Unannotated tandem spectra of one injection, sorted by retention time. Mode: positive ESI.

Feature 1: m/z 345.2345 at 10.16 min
     peak_mz    abundance
    119.0816          153
    120.0790          999
    124.0813          234
    131.0455          171
    133.0976          147
    135.0724          134
    137.0561          592
    139.0376          129
    143.0839          136
    145.0703          127
    146.1075          132
    148.1169          166
    151.0085          138
    151.0744          132
    157.0746          118
    158.0977          131
    163.0679          158
    166.0842          351
    175.0023          158
    175.1154          132
    203.0806          125
    203.1373          123
    223.0190          120
    228.1779          138
    257.1347          129
    265.3171          142
    275.1467          162
    327.0879          149

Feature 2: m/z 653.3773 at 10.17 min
     peak_mz    abundance
    109.1003           15
    137.0586           19
    145.0642           16
    163.1423           17
    166.0940           18
    214.0815           12
    229.0664           15
    248.2109           12
    273.0992           12
    291.2301           14
    319.2206           13
    323.2312           12
    323.2955           12
    327.2251           34
    328.2197           18
    329.2340           15
    331.2178           14
    343.2196           17
    345.2356          128
    346.2357           21
    349.3214           14
    351.2416           23
    375.2354           13
    433.2499           13
    451.2664           14
    595.3652           23
    596.3754           21
    653.3778          999

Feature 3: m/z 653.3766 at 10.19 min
     peak_mz    abundance
    175.1454           26
    247.2019           24
    250.2143           17
    262.1087           22
    293.2010           17
    313.1160           18
    319.2193           19
    323.1820           23
    323.2501           24
    324.2578           17
    325.2036           22
    327.2244           49
    328.2246           29
    331.2150           18
    333.2613           19
    335.2495           18
    345.2344           52
    351.2469          100
    352.2466           26
    375.2456           22
    376.2424           31
    380.1433           22
    389.1838           23
    449.2455           19
    595.3669           41
    596.3806           34
    649.6529           17
    653.3774          999

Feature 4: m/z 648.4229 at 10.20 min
     peak_mz    abundance
    103.0364          508
    121.0610          206
    145.0690          160
    147.0741          304
    165.0884          300
    175.0899          169
    219.1149          171
    247.2011          436
    248.2039          168
    273.2162          150
    279.1468          145
    289.2424          173
    291.2268          321
    292.2287          184
    315.1664          153
    319.2176          790
    320.2253          221
    321.1714          171
    321.2268          141
    325.2121          169
    327.2285          275
    331.2280          155
    345.2289          221
    347.2366          163
    351.2447          999
    352.2455          221
    353.2543          176
    392.2603          168

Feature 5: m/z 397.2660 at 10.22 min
     peak_mz    abundance
    107.0840          148
    109.0969          117
    121.0623          177
    121.1229           96
    123.1160          121
    133.0967          116
    135.1155          160
    137.0550          186
    147.1146           96
    149.1301          264
    163.1029          122
    173.1244          130
    175.1427          166
    177.1197          125
    177.1596           94
    195.1366          141
    215.1809          120
    228.2022          142
    229.0948           96
    229.1905          125
    249.1773          103
    255.2102           97
    272.1258          131
    317.2379           97
    323.2722          107
    349.2260          106
    359.2941          341
    397.2643          999

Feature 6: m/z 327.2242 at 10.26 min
     peak_mz    abundance
     81.9238           72
     95.0848           78
    109.1015          127
    123.1130           86
    132.0862           76
    133.1116          114
    135.1143          134
    141.1388           93
    147.1097          102
    153.1192           75
    157.0998           70
    164.1480           71
    169.1078           76
    177.1549           75
    186.2168          173
    199.0814           71
    206.2003           66
    225.1588           75
    233.2202           69
    247.0241           74
    257.1433          122
    263.0819           70
    275.1459           97
    293.1810           83
    315.1563           80
    323.3354           68
    325.1977           78
    327.2252          999

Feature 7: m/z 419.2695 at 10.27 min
     peak_mz    abundance
     82.9616           86
    105.0666           96
    107.0840          115
    119.0829           96
    127.0722          159
    135.1180          168
    136.1189           84
    147.1146          209
    148.1202           91
    149.1237           93
    151.0845           86
    159.1143          133
    161.1316          145
    177.0899          153
    187.1443          103
    201.1624           85
    209.1478           98
    218.1924          125
    237.1807          138
    269.2159          105
    293.1347          114
    294.2268           86
    322.2569          114
    358.2765          219
    359.2608          124
    412.9268           97
    417.2397          104
    419.2693          999

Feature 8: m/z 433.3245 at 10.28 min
     peak_mz    abundance
    109.1003          346
    147.1143          330
    149.0947          340
    149.1275          198
    151.0744          999
    152.0740          348
    157.0948          222
    159.1152          229
    161.1302          937
    162.1315          212
    163.1438          235
    173.1287          208
    177.0887          173
    188.1409          202
    191.1053          511
    227.1796          194
    253.1905          334
    254.1908          185
    255.2058          529
    256.2160          276
    271.2002          847
    272.2032          227
    273.2141          900
    274.2241          194
    289.2126          688
    290.2143          179
    413.2896          225
    415.3092          187

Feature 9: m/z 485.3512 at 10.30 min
     peak_mz    abundance
     93.0695           71
    107.0832           83
    108.0821           67
    137.1366           70
    138.0249           76
    143.0913           91
    156.0900           68
    160.9474           68
    173.1250           97
    177.0966           77
    181.1564           74
    185.1256           74
    201.1612           91
    203.1780           74
    207.1319           78
    211.1188           69
    275.0836           69
    291.2366           72
    321.2679           96
    339.2193          100
    340.2170           80
    359.1498          103
    367.2036           68
    376.1973           77
    437.2682           69
    483.3027           97
    483.3358          227
    485.3505          999

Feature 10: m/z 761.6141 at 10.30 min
     peak_mz    abundance
    111.0762           31
    122.0984           30
    130.1040           35
    149.1290           33
    155.0692           42
    167.1027           39
    180.1011           48
    189.0281           34
    195.1410           31
    204.9663           33
    240.1866           30
    285.2592           31
    295.1653           35
    337.1771           53
    351.2328           36
    352.2531           40
    355.1511           37
    357.2141           51
    363.2487           31
    458.3166           42
    460.2361           34
    485.3621           38
    497.3427           31
    568.6434           35
    650.3431           35
    754.3593           30
    759.5975           77
    761.6171          999

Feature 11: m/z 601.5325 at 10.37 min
     peak_mz    abundance
    109.0997           74
    111.0788           60
    121.0995          113
    125.0946          128
    135.1150          192
    139.1097          167
    143.1047           81
    149.1304          219
    153.1253          196
    157.1202           86
    163.1457          187
    167.1407          165
    171.1352           99
    177.1612          157
    181.1559          159
    185.1507          105
    191.1765          120
    195.1712          144
    199.1662          118
    209.1868          116
    213.1812           82
    227.1970           74
    247.2388          724
    248.2419          130
    265.2492          955
    266.2522          204
    283.2598          999
    284.2625          218

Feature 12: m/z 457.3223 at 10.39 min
     peak_mz    abundance
    137.0946           69
    149.0920           46
    165.0887          999
    166.0914           74
    457.3218          251

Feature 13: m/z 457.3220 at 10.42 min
     peak_mz    abundance
    165.0880          999
    166.0909          100
    321.2747           78
    455.3023           59
    457.3213          574

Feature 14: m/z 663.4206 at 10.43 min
     peak_mz    abundance
    163.1471           29
    205.0488           23
    257.0924           23
    289.0795           24
    323.2516           23
    327.2237           39
    339.2153           26
    344.1707           24
    347.2299           22
    351.2441           58
    352.2446           32
    357.2279           26
    359.2541           41
    360.2545           26
    361.2675           63
    363.1423           38
    363.2144           33
    363.2771           29
    364.2837           36
    365.1396           26
    369.2401           24
    381.1736           31
    395.1915           22
    452.9815           24
    605.4178           44
    606.4245           23
    661.4269           30
    663.4213          999

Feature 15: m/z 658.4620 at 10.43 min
     peak_mz    abundance
    103.0384          589
    172.9853          182
    177.1106          214
    187.0067          182
    189.0036          282
    215.0555          221
    229.0446          178
    243.0705          173
    257.0661          183
    271.0779          211
    299.1134          264
    323.2499          307
    327.2236          588
    328.2264          417
    337.1745          666
    338.1827          524
    339.1758          592
    341.1753          315
    355.1855          817
    356.1930          270
    357.1892          270
    357.2361          192
    358.1977          238
    359.1868          198
    359.2518          999
    360.2556          204
    373.1893          185
    451.2718          183

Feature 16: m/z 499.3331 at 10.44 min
     peak_mz    abundance
    121.0892           54
    140.0641           59
    156.0205           50
    163.1463           66
    167.0934           56
    181.1548           51
    192.0462           54
    255.0994           51
    257.2022           59
    279.1901           54
    335.2483          275
    336.2426           96
    355.1867           57
    415.2455           93
    433.2516           53
    451.2723           78
    454.3295           71
    468.3482           55
    469.3480           72
    479.3315           92
    480.3112           60
    481.3146          155
    482.3189           68
    483.3794           55
    496.3503           66
    497.3338          127
    497.3636          195
    499.3360          999

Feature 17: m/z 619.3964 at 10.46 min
     peak_mz    abundance
    180.1031           40
    203.1817           29
    247.9219           25
    265.2454           36
    290.9406           26
    303.2233           27
    308.2260           26
    313.2102           31
    319.2177          121
    320.2245           24
    321.2338          148
    321.2808           32
    323.2508          422
    327.2294           74
    328.2151           29
    339.2144           32
    345.2365           29
    351.9488           31
    359.2666           25
    393.9733           26
    413.9765           25
    477.9841           32
    499.3534           32
    540.0093           34
    561.3910           79
    562.4072           47
    616.4077           28
    619.3937          999

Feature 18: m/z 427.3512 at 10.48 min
     peak_mz    abundance
    137.0946           60
    151.0712           75
    165.0887          999
    166.0928          139
    167.0980           43
    177.0919           43
    205.1193           70
    321.1986           48
    339.2128           48
    357.2268           41

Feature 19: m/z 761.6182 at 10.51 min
     peak_mz    abundance
    136.0590           12
    144.0754           13
    165.0845           14
    179.0866           13
    187.0714           13
    233.1480           12
    254.1452           13
    289.1591           19
    318.0928           13
    327.2278           16
    344.3107           12
    345.2341           24
    385.9765           13
    391.2508           14
    400.4216           14
    420.1693           13
    423.3697           15
    441.3640           15
    445.1394           13
    457.3159           14
    458.3216           26
    485.3596           33
    640.8547           13
    716.3950           12
    718.4075           12
    751.6938           13
    759.6023           30
    761.6187          999

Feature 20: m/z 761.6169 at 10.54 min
     peak_mz    abundance
    109.0992            7
    155.0686            8
    293.2050           10
    327.2290            9
    355.2635            8
    376.0086            7
    391.1085            7
    391.2907            7
    395.2373            8
    423.3611            9
    425.3549            8
    431.2457           11
    449.0684            7
    462.2299           12
    466.3158           11
    485.3451           25
    550.2380            8
    552.4270            8
    568.4825            7
    609.2940            7
    673.7155            7
    685.2543            8
    750.7826            9
    757.8961            8
    758.5009            8
    759.5956           23
    760.0573            8
    761.6161          999

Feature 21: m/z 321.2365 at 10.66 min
     peak_mz    abundance
     95.0848           68
    100.1234           60
    109.0660           67
    109.0976           78
    119.0134           59
    119.0845           61
    123.0791           71
    124.1142           61
    129.9227           60
    135.1092           66
    137.0654           84
    149.0950           63
    151.1432           90
    157.9007           63
    159.1121           61
    165.0904           63
    173.1205           81
    173.1408           69
    180.0986           63
    185.1297          120
    201.1557           86
    215.1925           61
    227.1688           78
    241.2044           61
    259.1538          101
    286.2085           60
    296.6733           73
    321.2357          999

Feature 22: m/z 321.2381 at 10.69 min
     peak_mz    abundance
     82.9670           44
    107.0869           57
    111.0720           48
    113.0605           51
    117.0710           45
    135.1140           61
    137.0578           53
    141.1270           43
    145.0998          104
    149.1327           45
    159.1207           83
    165.0865           56
    174.1313           44
    185.0483           80
    191.1025           49
    201.1623           64
    202.1642           66
    215.1145           53
    222.0527           46
    233.1443           49
    236.1068           59
    245.1189           44
    269.2200           61
    287.2336           77
    288.2355           69
    305.2429           54
    319.2203           66
    321.2339          999

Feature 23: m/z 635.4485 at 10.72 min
     peak_mz    abundance
    101.0346           52
    299.2564           85
    321.2355          623
    322.2385          193
    323.2467           73
    327.2262          143
    328.2282          131
    333.1711           79
    333.2726           56
    335.1176           53
    335.1671           57
    335.2104           56
    335.2510           86
    337.2032          729
    337.2606           87
    337.3460           53
    338.2029           85
    339.2054           80
    340.2199           68
    355.2096          999
    356.2142          200
    357.2284          209
    373.2216          493
    374.2284          101
    375.2284           64
    512.1696           53
    633.4240          101
    635.4495          288

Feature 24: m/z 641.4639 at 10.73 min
     peak_mz    abundance
    123.1140           41
    135.1132           41
    281.2432           56
    299.2595          137
    305.2793           45
    321.2374          185
    322.2395           47
    323.2874           51
    327.2364           42
    337.1996           55
    339.2099          176
    341.2031           56
    343.2171          999
    344.2212          202
    345.2311          109
    356.2144           84
    357.2240           69
    373.2214           42
    375.2348           47
    639.4719           43

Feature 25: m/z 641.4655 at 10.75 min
     peak_mz    abundance
     74.0708           44
    109.0987           76
    141.1233           42
    245.2196           62
    321.2338           92
    322.2372           44
    323.2901           49
    338.2087           94
    339.2160          307
    340.2160           60
    341.2107           50
    343.2169          999
    343.3057           53
    344.2217          244
    345.2283          104
    346.2481           50
    347.2453           41
    355.2122           66
    356.2068           67
    357.2287          259
    358.2321           44
    373.2132           42
    375.2368          129
    565.2754           50
    639.2672           82
    639.4725           85

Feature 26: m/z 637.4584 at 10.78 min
     peak_mz    abundance
    121.0956          125
    123.1144          109
    253.2412          107
    282.1440           94
    287.6935          109
    299.2560          217
    321.2350          782
    322.2400          358
    323.2602          126
    327.2203          128
    327.2613           99
    337.1987          478
    338.2075          118
    339.2126          290
    339.2844          128
    341.1958          157
    342.2043          135
    343.2196          457
    349.2777           99
    355.2128          999
    356.2156          259
    357.2254          435
    358.2262          104
    373.2212          618
    375.2365          173
    635.2603           95
    635.4470          209
    637.4637          214

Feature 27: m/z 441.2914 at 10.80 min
     peak_mz    abundance
    107.0905           95
    125.1017           98
    131.0831           94
    135.1144           99
    137.1111           99
    137.1390           99
    139.1458          114
    140.0679          131
    142.9987          111
    147.0874           99
    155.0125          106
    163.1447          172
    165.0896          567
    175.9850           96
    191.1794          149
    198.9932          117
    231.0550          117
    240.1375           91
    291.1020          104
    337.2018           92
    339.2372          123
    339.9167          100
    355.2073          175
    356.2112          164
    357.2363          114
    423.3672           99
    439.2797          155
    441.2912          999

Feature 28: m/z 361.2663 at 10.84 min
     peak_mz    abundance
     91.0544          131
     96.9939           92
     98.9733          140
    105.0658           89
    108.0574          110
    109.1002           93
    111.0772           96
    111.1149          119
    116.9875           90
    121.9492          128
    151.0382           92
    157.0153           99
    161.1292           92
    163.1540          104
    177.1250          181
    182.0431          108
    189.1145          184
    190.1723          108
    198.1238          155
    199.1040           93
    202.1305          116
    208.0915           90
    273.1224           90
    323.2964          112
    335.2247          124
    337.2049          133
    343.8567           90
    361.2632          999

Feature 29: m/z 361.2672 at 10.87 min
     peak_mz    abundance
     95.0871           72
     98.9735          102
    102.9616           67
    116.9875           64
    135.1190           58
    140.0139           67
    141.1224           67
    147.0850           67
    157.0576           68
    159.0067           58
    168.1157           57
    171.0885           66
    171.1145           64
    177.1207           59
    179.0704           61
    179.1050           59
    181.1190           75
    186.1370           69
    189.1263          185
    189.1594          116
    190.1175           85
    193.1857           65
    198.1166           89
    208.1747           69
    244.0515           65
    264.0664           63
    355.2101           72
    361.2654          999

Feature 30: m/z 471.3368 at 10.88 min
     peak_mz    abundance
     96.0487           35
    109.0619           31
    121.1047           58
    123.0801           30
    133.1026           38
    135.0821           30
    149.0928           31
    173.0552           61
    185.1296           34
    197.1259           34
    198.1207           31
    205.1186           39
    213.0816           40
    260.1147           33
    262.1447           33
    285.8859           33
    287.0600           36
    291.1699           31
    321.1092           35
    321.2691          205
    335.1328           37
    355.2004           36
    360.2433           33
    378.2435           31
    465.2949           32
    468.3054           59
    469.3064           34
    471.3370          999

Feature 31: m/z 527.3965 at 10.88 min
     peak_mz    abundance
     98.9754          112
    119.0906           59
    121.0990           92
    123.1145          100
    133.0840           69
    149.1347           62
    168.0060           59
    168.1128          111
    172.9761           60
    177.1194           60
    180.1173           63
    189.1198          578
    190.1230           61
    198.1240          999
    199.1241          176
    207.1281          146
    224.1966           59
    327.2057           70
    335.2193           76
    357.6937           81
    358.2584          709
    358.7095           68
    358.7598          340
    358.8097          109
    359.2254           61
    359.2642          139
    359.7794           66
    377.2311          180

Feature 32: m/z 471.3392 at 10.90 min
     peak_mz    abundance
     82.0194           39
     98.9832           39
    107.9439           37
    122.0942           37
    145.0935           36
    149.0904           35
    152.0657           36
    157.1176           37
    202.9483           36
    205.1232           37
    211.8679           36
    214.1527           40
    215.0916           35
    226.0998           38
    265.1952           40
    276.3052           34
    287.1613           39
    307.0721           35
    321.2742          166
    321.3233           46
    329.2388           38
    333.1166           35
    376.1517           39
    388.4091           36
    438.3378           34
    468.2953           36
    469.3303           53
    471.3383          999

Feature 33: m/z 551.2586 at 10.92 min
     peak_mz    abundance
    146.0625           46
    225.1420           56
    299.1682           45
    321.2683           43
    327.2273           94
    337.1984           50
    393.2033           59
    407.2270           44
    422.2519           51
    423.2477          100
    426.2649           43
    449.2177           61
    451.2458           79
    452.2509           52
    495.2641           43
    495.2737          119
    496.2752          110
    507.2249           63
    508.2421          101
    509.2458           51
    522.2527           59
    523.2642          527
    524.2656          255
    525.2742           54
    527.2046           43
    534.2382           46
    536.2330          149
    551.2562          999

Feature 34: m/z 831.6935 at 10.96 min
     peak_mz    abundance
    139.0405           36
    185.0513           24
    193.1113           27
    205.1260           26
    225.1622           38
    251.0963           26
    277.2079           26
    333.2435           27
    336.1309           27
    339.1112           32
    343.2085           26
    343.2416           26
    377.2286           49
    439.2787           26
    466.2262           31
    469.2053           26
    491.2328           36
    495.3594           26
    496.2845           29
    501.3628           24
    517.1433           27
    574.3751           25
    593.7967           26
    615.2016           26
    717.3737           26
    734.0374           29
    829.6981           34
    831.6955          999

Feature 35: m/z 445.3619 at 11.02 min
     peak_mz    abundance
     64.8969           45
     92.0588           51
    111.0200           41
    121.0993           94
    127.0682           41
    133.9803           50
    137.0959           60
    147.1124           42
    149.0949          173
    149.1342          100
    156.1028           41
    163.1532           43
    165.0882          999
    166.0923          197
    168.0939           53
    173.1343           43
    191.1047           71
    203.1400           42
    257.0594           43
    357.2775           44
    371.1723           62
    371.2872           49
    402.2017           42
    443.3311          146

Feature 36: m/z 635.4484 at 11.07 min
     peak_mz    abundance
    101.1325           49
    133.1188           49
    142.1302           48
    210.0202           55
    265.8267           49
    321.2364          999
    322.2402          244
    323.2409           55
    327.2216           86
    329.2034           93
    329.2424          112
    331.2183           52
    335.2028           52
    337.2047          256
    338.2040           78
    339.1801           59
    339.2800          107
    341.1629           56
    355.2139          165
    356.2138           65
    373.2224           78
    374.2170           62
    451.7604           57
    464.3568           57
    471.0759           49
    500.2735           54
    633.4205          201
    635.4412           66

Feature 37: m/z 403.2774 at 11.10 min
     peak_mz    abundance
    123.0785           85
    151.0733          999
    152.0759          140
    167.1350           40
    174.0997           57
    177.0879           53
    187.1055           46
    191.1026          282
    191.1303           51
    192.1032           51
    205.1241           83

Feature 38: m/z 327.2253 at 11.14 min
     peak_mz    abundance
     91.0545           69
     96.0897           79
    105.0700           66
    110.9927           79
    116.0540           68
    117.9914           81
    122.9900           81
    139.0569           67
    148.9545           67
    154.0186           66
    173.0444           72
    190.0519           70
    200.9710           84
    214.8818           73
    227.1142           87
    231.2095           76
    237.1653           81
    245.1195           76
    250.1555           75
    255.0967           78
    258.7128           87
    267.0890           72
    267.1572           78
    269.1688           79
    270.9327           75
    309.0189           67
    312.0663           81
    327.2244          999

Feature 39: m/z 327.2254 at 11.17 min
     peak_mz    abundance
     59.9264           65
    105.0679           64
    109.1019           69
    111.1164           68
    115.9600           61
    123.0804           62
    130.9969           72
    135.1171           72
    137.1231           63
    147.9593           74
    153.0287           60
    165.0616           94
    173.0445           60
    179.0070           64
    199.8793           72
    204.1794           63
    219.1719           65
    228.0260           82
    228.8943           62
    236.2237           73
    246.0387           61
    252.1183           85
    254.1645           85
    272.2401           64
    281.0773           63
    285.1845           62
    325.2111          101
    327.2245          999

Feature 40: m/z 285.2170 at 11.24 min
     peak_mz    abundance
    107.0834          143
    119.0840          160
    121.1001          133
    131.9086           87
    133.0967          144
    135.1154          197
    143.0847           99
    145.1000          181
    149.1324          183
    159.1149          131
    161.1302          134
    163.1384          110
    164.1309           89
    171.1187          122
    173.0995           89
    175.0796           90
    177.1212          176
    177.1424           84
    188.1580           97
    201.0510          133
    209.1050          158
    221.1038           84
    224.1289          121
    229.1572          106
    232.1208           96
    243.1690           89
    283.2014          114
    285.2182          999

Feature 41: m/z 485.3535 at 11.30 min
     peak_mz    abundance
    124.0790           42
    124.1145           44
    145.0529           43
    145.1079           80
    149.1342           42
    165.0865           56
    166.0923           64
    180.1006           51
    194.9804           47
    199.0650           43
    209.0374           48
    267.0956           56
    274.1224           47
    279.0944           43
    321.2661           68
    339.2945           49
    349.2664           43
    360.1440           45
    377.1472           50
    415.2495           44
    423.2511           48
    439.3250           46
    443.7859           43
    458.1585           43
    462.0598           45
    483.3158           47
    483.3469           63
    485.3537          999

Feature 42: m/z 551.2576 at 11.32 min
     peak_mz    abundance
    111.0786           76
    176.9253           73
    183.1339           81
    187.9751           78
    202.1591           80
    223.0674           74
    240.8777           79
    276.0642           94
    276.2624           92
    277.1651           82
    283.1303           76
    285.1843          140
    298.1411           73
    311.2173           79
    319.1523          123
    327.2272           90
    430.2646           73
    451.2334           80
    463.2197          112
    463.2698           74
    481.2592          101
    509.2494          166
    510.2516          141
    522.2143          127
    523.2682          145
    524.2688          143
    549.3781          133
    551.2563          999

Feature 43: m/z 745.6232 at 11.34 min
     peak_mz    abundance
    128.1078           49
    145.0984           45
    158.1384           47
    180.1390           47
    204.0827           45
    214.1221           51
    219.2307           47
    281.0739           50
    292.0767           56
    292.3010           46
    295.1490           48
    370.9043           46
    374.2976           51
    375.2507           67
    377.2588           66
    385.2545           47
    424.1391           45
    430.0792           55
    432.0849           54
    451.8876           47
    463.8605           54
    472.1684           51
    560.1496           55
    585.7119           49
    596.3270           47
    670.7381           54
    743.9319           51
    745.6233          999

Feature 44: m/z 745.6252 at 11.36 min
     peak_mz    abundance
    102.0884           64
    124.0392           67
    125.1308           69
    129.1019           74
    133.0983           81
    135.1239           79
    191.1773           70
    216.1192           80
    223.8996           69
    311.7892           82
    325.0185           65
    327.2225           70
    335.1371           65
    345.7915           70
    359.7538           68
    363.1588           66
    367.2690           67
    375.2379          110
    399.0706           74
    403.2817          158
    429.1811           68
    444.1086           73
    445.1858           85
    490.3780           80
    593.0566           89
    636.6035           66
    652.1864           65
    745.6251          999

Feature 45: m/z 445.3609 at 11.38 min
     peak_mz    abundance
    111.0795           91
    135.1166           55
    136.1194           42
    137.0958           50
    137.1254           43
    149.0927          168
    149.1311           72
    149.1804           41
    165.0885          999
    166.0918          200
    177.0905           49
    179.1026           75
    180.1063           46
    189.1206           40
    191.1025           44
    193.0867           48
    201.1249          105
    203.1020           64
    205.1179           55
    206.1268           46
    235.1268           62
    293.2843           99
    294.2818           41
    443.3301           64
    443.3802           61

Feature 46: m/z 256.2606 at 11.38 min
     peak_mz    abundance
    105.0681          104
    107.0887           99
    112.9912           97
    114.9647           90
    116.1077          123
    128.0606           99
    129.9865           94
    130.1126           97
    138.0394           99
    143.0823           96
    156.8878          145
    156.9883           85
    159.9911           82
    166.1309           86
    169.0851           93
    169.8536           86
    171.0786           90
    184.1199           88
    191.0455           86
    191.8816           83
    200.2027           85
    201.2080           86
    207.8799          166
    212.2329          117
    215.9586           85
    223.0083           93
    228.8793           83
    256.2590          999

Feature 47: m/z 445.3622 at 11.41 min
     peak_mz    abundance
    109.1010           84
    123.1159           55
    149.0902           94
    165.0886          999
    166.0915           77
    179.1042          127
    182.0733           45
    187.0989           47
    189.1252           65
    193.1228           52
    201.1320           45
    205.1159           50
    235.1378           62
    293.2813           86
    443.3327           53
    445.3679          150

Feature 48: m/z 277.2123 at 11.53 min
     peak_mz    abundance
     95.0891          124
     99.9846           90
    107.0456           93
    107.0908           95
    109.0975          108
    121.0294           95
    123.0858           96
    125.9594          103
    132.0068           92
    135.1195          101
    149.0223          999
    156.9136           95
    168.9931          118
    172.0498           98
    177.0683           88
    186.0075          110
    192.9114           88
    204.0148           92
    207.8686           90
    211.0098           96
    217.0884          111
    220.8940           93
    235.0430           90
    255.8851           92
    257.2495          116
    273.8925          108
    275.2429           90
    275.2701          159

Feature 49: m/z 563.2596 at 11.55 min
     peak_mz    abundance
    130.0048           16
    177.1637           17
    190.9908           15
    224.0963           15
    255.0592           17
    279.2578           16
    308.9393           15
    309.2097           25
    323.2512           15
    325.1660           15
    329.1967           24
    347.6909           17
    384.1870           16
    413.2236           15
    428.5273           15
    442.8786           15
    445.2540           20
    474.1052           16
    490.2217           19
    500.1323           22
    503.2419           27
    504.2457           67
    505.2531           24
    512.2745           15
    544.6083           15
    545.2422           29
    561.2662           15
    563.2589          999

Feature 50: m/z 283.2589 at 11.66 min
     peak_mz    abundance
    107.0881          263
    131.0892          403
    134.0589          246
    135.1156          486
    136.1220          420
    151.9907          280
    157.0996          240
    169.1003          240
    171.0770          436
    180.0835          383
    187.1128          323
    197.1000          246
    199.0965          323
    199.1386          350
    201.0506          316
    202.0940          443
    206.0817          246
    207.0862          416
    214.1008          719
    215.1043          310
    216.1064          273
    220.0797          270
    222.1124          999
    228.8799          420
    231.1156          573
    243.1203          420
    244.1317          246
    252.1229          822

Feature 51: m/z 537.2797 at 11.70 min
     peak_mz    abundance
    105.0744           26
    116.0758           29
    187.0580           84
    261.1073           28
    407.2148           49
    421.2329           50
    422.2371           80
    435.2138           34
    436.2151           30
    436.2569           30
    437.2655          197
    438.2709           98
    449.2498           51
    463.2379           35
    464.2533           51
    465.2852           47
    466.2936           26
    494.2686           39
    495.2645           44
    507.2287           47
    508.2375           55
    509.2885          446
    509.3985           29
    510.2910          109
    510.3823           32
    511.2895           42
    535.3239           29
    537.2825          999

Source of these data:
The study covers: Homo sapiens, Rattus norvegicus
Acquired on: maXis
Preparation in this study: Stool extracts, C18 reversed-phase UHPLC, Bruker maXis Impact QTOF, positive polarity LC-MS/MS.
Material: stool
Method: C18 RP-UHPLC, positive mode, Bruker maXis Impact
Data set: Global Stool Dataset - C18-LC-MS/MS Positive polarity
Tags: Stool
